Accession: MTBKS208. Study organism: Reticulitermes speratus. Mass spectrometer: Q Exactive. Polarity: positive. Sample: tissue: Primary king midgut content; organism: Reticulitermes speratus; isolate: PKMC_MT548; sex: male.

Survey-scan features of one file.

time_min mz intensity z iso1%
9.52 329.2109 3.1e4 - -
9.52 262.0692 2.2e4 - -
9.52 277.2161 2.2e4 - -
9.55 295.2267 6.0e4 - -
9.55 585.2952 2.3e4 - -
9.58 302.2691 2.4e4 - -
9.58 293.2091 2.4e4 - -
9.60 592.3732 2.9e4 - -
9.60 832.2411 2.3e4 - -
9.60 288.2531 2.2e4 - -
9.63 359.2692 4.1e4 - -
9.63 370.3317 4.1e4 - -
9.63 271.2267 2.4e4 - -
9.63 316.2847 2.2e4 - -
9.66 280.2634 2.1e4 - -
9.69 367.9674 2.1e4 - -
9.71 328.9152 6.1e4 - -
9.71 706.4740 4.0e4 1 50
9.71 261.9175 2.8e4 - -
9.71 388.8439 2.3e4 - -
9.75 269.1900 2.8e4 - -
9.78 662.4478 6.7e4 1 44
9.78 422.3264 2.5e4 - -
9.81 513.8424 2.7e4 - -
9.81 273.2211 2.3e4 - -
9.81 687.2008 2.3e4 - -
9.83 298.2740 5.4e4 - -
9.86 331.2268 2.4e4 - -
9.86 588.4109 2.4e4 - -
9.86 632.4374 2.1e4 - -
9.88 394.3289 6.9e4 - -
9.88 354.3364 5.7e4 - -
9.88 282.2790 2.5e4 - -
9.91 304.2300 4.3e4 - -
9.91 619.4244 3.5e4 - -
9.91 423.9195 2.2e4 - -
9.91 382.8383 2.2e4 - -
9.95 618.4214 5.0e4 - -
9.95 568.3874 4.4e4 2 71
9.95 334.2506 3.4e4 - -
9.97 400.3058 2.9e4 - -
9.97 366.3000 2.1e4 - -
10.00 247.2056 3.0e4 - -
10.00 420.2593 2.4e4 - -
10.04 425.2143 8.4e4 - -
10.04 328.9151 5.6e4 - -
10.04 355.8766 4.3e4 - -
10.04 321.2467 3.2e4 - -
10.04 339.1576 3.0e4 - -
10.04 241.2036 2.4e4 - -
10.04 960.5952 2.3e4 - -
10.04 287.8885 2.2e4 - -
10.07 574.3954 7.6e4 1 36
10.07 291.2318 3.6e4 - -
10.11 546.3748 7.7e4 2 90
10.11 313.2158 6.8e4 - -
10.14 668.0749 4.8e4 1 61
10.14 320.8685 2.4e4 3 68
10.14 761.2215 2.3e4 - -
10.17 824.5373 4.7e4 - -
10.17 377.0186 2.2e4 - -
10.20 986.6639 6.3e4 1 74
10.20 304.2665 4.4e4 - -
10.20 369.1250 3.3e4 - -
10.20 390.3213 2.2e4 - -
10.24 334.2507 2.8e4 - -
10.24 281.2474 2.7e4 - -
10.24 359.8905 2.6e4 - -
10.24 868.5625 2.4e4 - -
10.27 530.3690 6.8e4 - -
10.27 318.9078 3.3e4 - -
10.27 251.1852 2.6e4 - -
10.27 404.8883 2.4e4 - -
10.27 329.1575 2.3e4 - -
10.27 304.1759 2.3e4 - -
10.31 324.2896 3.2e4 - -
10.31 263.2368 2.9e4 - -
10.31 336.9093 2.9e4 - -
10.31 379.7505 2.4e4 - -
10.31 364.9864 2.3e4 - -
10.34 780.5112 8.2e4 1 45
10.34 426.3579 7.0e4 - -
10.34 335.2218 3.3e4 - -
10.34 676.2984 2.5e4 - -
10.37 437.8135 3.7e4 - -
10.37 465.1445 2.7e4 - -
10.37 416.3454 2.2e4 - -
10.37 243.0056 2.2e4 - -
10.41 314.9434 3.6e4 - -
10.41 271.2267 3.5e4 - -
10.41 331.9158 2.8e4 - -
10.41 292.0282 2.4e4 - -
10.44 293.2092 3.8e4 - -
10.44 313.2739 2.2e4 - -
10.47 486.3425 6.6e4 - -
10.47 427.7953 4.4e4 - -
10.47 343.1736 3.5e4 - -
10.47 222.1700 2.9e4 - -
10.51 295.2269 4.4e4 - -
10.51 393.0657 3.2e4 - -
10.51 325.9206 2.3e4 - -
10.51 380.0165 2.1e4 - -
10.54 414.2957 8.5e4 2 44
10.54 371.3156 2.4e4 - -
10.54 433.8419 2.3e4 - -
10.54 676.2984 2.1e4 - -
10.58 324.2898 3.9e4 - -
10.58 660.2753 2.7e4 - -
10.61 302.9340 4.7e4 - -
10.61 227.0162 4.3e4 - -
10.61 285.2060 3.3e4 - -
10.65 346.9847 3.1e4 - -
10.65 241.2037 2.4e4 - -
10.68 284.3311 8.5e4 - -
10.68 325.1776 3.0e4 - -
10.68 225.1315 2.8e4 - -
10.68 226.0121 2.5e4 - -
10.72 426.3574 7.2e4 - -
10.72 490.3178 6.4e4 - -
10.72 442.3162 4.1e4 - -
10.72 251.2368 4.0e4 - -
10.72 425.9146 3.1e4 - -
10.72 338.9073 2.7e4 - -
10.75 332.0682 3.5e4 - -
10.78 401.7635 3.7e4 - -
10.78 320.2068 3.2e4 - -
10.78 339.1314 3.1e4 - -
10.78 331.9153 2.5e4 - -
10.78 298.8775 2.5e4 - -
10.78 357.8772 2.4e4 - -
10.82 319.2243 4.1e4 - -
10.82 316.9865 4.1e4 - -
10.82 311.2577 2.7e4 - -
10.85 423.7768 7.0e4 - -
10.85 340.2479 5.6e4 - -
10.85 316.2846 4.8e4 - -
10.85 752.5157 4.2e4 - -
10.85 339.2895 3.9e4 - -
10.85 239.1430 3.5e4 - -
10.85 327.9530 3.2e4 - -
10.85 236.9078 3.0e4 - -
10.85 245.9450 2.9e4 - -
10.85 228.1496 2.8e4 - -
10.85 357.3000 2.7e4 - -
10.88 659.2716 4.7e4 - -
10.88 318.2427 4.1e4 - -
10.88 335.1983 3.8e4 - -
10.88 229.0052 3.2e4 - -
10.88 476.3066 2.9e4 - -
10.88 224.1519 2.7e4 - -
10.88 380.9487 2.6e4 - -
10.88 251.1492 2.4e4 - -
10.92 634.3981 8.7e4 - -
10.92 436.1798 7.3e4 - -
10.92 533.8424 7.1e4 - -
10.92 415.3411 5.5e4 - -
10.92 313.0372 4.9e4 - -
10.92 348.0706 4.9e4 - -
10.92 335.2221 3.2e4 - -
10.92 359.8906 2.2e4 - -
10.95 740.4644 5.0e4 - -
10.99 287.2350 3.2e4 - -
11.02 384.2743 8.1e4 - -
11.02 379.2489 7.2e4 - -
11.02 573.3997 7.1e4 1 60
11.02 708.4898 5.3e4 - -
11.02 397.3314 5.2e4 - -
11.02 916.5694 4.5e4 - -
11.02 436.3422 4.5e4 - -
11.02 240.9302 3.0e4 - -
11.02 333.9746 2.4e4 - -
11.06 324.2896 8.7e4 - -
11.06 614.4838 3.6e4 - -
11.06 249.9438 3.3e4 - -
11.09 339.1313 4.8e4 - -
11.09 290.9125 4.2e4 - -
11.09 341.9046 3.7e4 - -
11.09 238.9073 3.3e4 - -
11.09 234.9465 3.0e4 - -
11.09 243.0056 2.8e4 - -
11.12 305.2153 4.1e4 - -
11.12 380.0166 3.4e4 - -
11.12 260.1936 2.9e4 - -
11.15 620.4368 7.8e4 - -
11.15 664.4635 6.5e4 1 65
11.15 238.0637 6.4e4 - -
11.15 267.0086 3.9e4 - -
11.15 555.3538 3.3e4 - -
11.15 746.5626 3.3e4 - -
11.15 236.9767 2.2e4 - -
11.19 546.3655 6.5e4 - -
11.19 265.0078 4.6e4 - -
11.22 529.3741 8.2e4 - -
11.22 329.1206 6.7e4 - -
11.22 477.2234 4.6e4 - -
11.22 828.5164 4.2e4 - -
11.22 385.9909 2.9e4 - -
11.22 274.0178 2.2e4 - -
11.25 350.0602 5.6e4 - -
11.25 354.9321 2.7e4 - -
